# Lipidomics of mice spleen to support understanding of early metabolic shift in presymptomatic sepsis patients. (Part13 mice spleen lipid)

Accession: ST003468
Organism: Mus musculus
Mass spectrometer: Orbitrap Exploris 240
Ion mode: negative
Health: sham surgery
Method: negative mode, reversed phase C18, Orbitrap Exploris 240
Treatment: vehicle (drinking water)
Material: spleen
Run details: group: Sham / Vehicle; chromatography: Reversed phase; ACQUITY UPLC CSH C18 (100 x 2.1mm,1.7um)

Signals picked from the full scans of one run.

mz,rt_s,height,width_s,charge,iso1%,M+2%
591.118,136,2.6e5,4,1,34,30
785.092,137,1.1e6,4,1,64,-
805.993,137,8.5e5,4,1,55,74
219.845,137,5.8e5,6,-,-,-
670.029,137,4.7e5,6,1,52,-
816.021,137,4.4e5,4,1,65,56
493.242,137,3.1e5,8,-,-,-
215.868,137,2.8e5,7,-,-,-
573.089,137,2.5e5,5,1,40,71
217.866,137,1.6e5,6,-,-,-
672.005,138,1.1e6,3,1,52,68
787.066,138,7.7e5,4,1,70,62
210.950,138,7.5e5,6,-,-,-
682.035,138,5.6e5,3,1,37,28
221.842,138,3.4e5,5,-,-,-
797.961,138,2.6e5,4,1,48,34
205.840,138,2.4e5,6,-,-,-
795.963,138,2.2e5,4,1,53,-
299.002,138,2.2e5,6,-,-,-
537.114,138,2.2e5,5,-,-,-
683.058,138,2.1e5,3,-,-,-
600.109,138,1.7e5,3,1,56,-
691.953,138,1.6e5,3,1,43,88
653.080,138,1.5e6,3,1,50,32
663.974,138,4.3e5,4,1,39,40
660.001,138,2.8e5,5,1,54,-
207.837,138,2.7e5,6,-,-,-
341.049,138,2.4e5,5,1,12,-
480.150,138,2.1e5,3,-,-,-
518.124,138,1.6e5,3,-,-,-
516.127,138,1.6e5,3,-,-,-
661.977,139,4.0e5,3,-,-,-
549.090,140,1.2e6,5,1,44,43
608.987,141,8.4e5,5,1,51,71
645.992,141,6.7e5,6,1,53,-
645.072,141,4.9e5,3,-,-,-
533.118,141,8.7e5,6,1,43,37
947.196,141,8.3e5,3,-,-,-
1014.125,141,7.8e5,3,-,-,-
464.314,141,7.4e5,5,-,-,-
583.986,141,7.0e5,5,-,-,-
619.016,141,6.8e5,3,-,-,-
1012.127,141,6.4e5,3,1,73,-
591.137,141,6.2e5,4,-,-,-
391.073,141,5.4e5,7,-,-,-
201.071,141,5.0e5,5,-,-,-
623.954,141,4.4e5,4,-,-,-
417.071,142,1.1e6,5,-,-,-
418.071,142,7.1e5,5,-,-,-
594.014,142,6.8e5,5,-,-,-
627.067,142,6.1e5,7,-,-,-
445.084,142,5.4e5,9,-,-,-
544.038,142,5.1e5,4,-,-,-
592.138,142,3.9e5,6,-,-,-
203.074,143,8.8e5,6,-,-,-
551.147,143,5.7e5,5,-,-,-
371.065,143,5.3e5,5,-,-,-
647.989,143,5.0e5,6,-,-,-
551.011,143,3.9e5,4,-,-,-
656.021,143,3.7e5,5,-,-,-
419.069,143,2.2e5,6,-,-,-
227.493,143,4.3e5,7,-,-,-
235.926,143,3.4e5,13,-,-,-
440.074,144,1.1e6,3,1,18,81
567.088,145,1.2e6,4,-,-,-
521.083,145,4.9e5,3,-,-,-
569.086,145,4.9e5,2,-,-,-
373.045,145,3.7e5,3,-,-,-
444.068,145,3.2e5,3,-,-,-
522.084,145,3.0e5,2,-,-,-
450.103,145,2.5e5,2,-,-,-
379.158,145,2.5e5,2,-,-,-
446.085,145,2.1e5,3,-,-,-
279.233,145,2.1e5,3,-,-,-
785.092,145,1.4e6,3,1,76,-
707.076,145,9.7e5,3,1,46,91
734.096,145,3.4e5,3,-,-,-
816.021,145,3.1e5,3,-,-,-
735.096,145,2.7e5,2,-,-,-
313.079,145,2.6e5,3,-,-,-
805.992,146,8.3e5,4,1,59,73
788.065,146,7.0e5,3,1,65,28
652.044,146,6.8e5,3,1,58,-
857.323,146,3.2e5,3,-,-,-
711.073,146,2.5e5,3,1,54,-
866.220,146,2.0e5,4,1,78,103
637.142,146,1.8e5,3,-,-,-
631.986,147,1.3e6,5,1,45,96
787.065,147,7.9e5,4,-,-,-
595.095,147,7.6e5,5,1,40,26
680.057,147,5.1e5,4,1,55,-
797.962,147,4.8e5,4,1,57,47
795.964,147,4.0e5,4,1,66,-
635.981,147,3.8e5,5,1,46,-
656.067,147,2.7e5,4,1,38,-
621.957,147,2.4e5,4,1,44,-
674.024,147,2.1e5,4,1,28,-
691.996,147,1.9e5,3,-,-,-
651.103,147,1.4e6,5,1,52,32
670.028,147,8.1e5,5,1,59,73
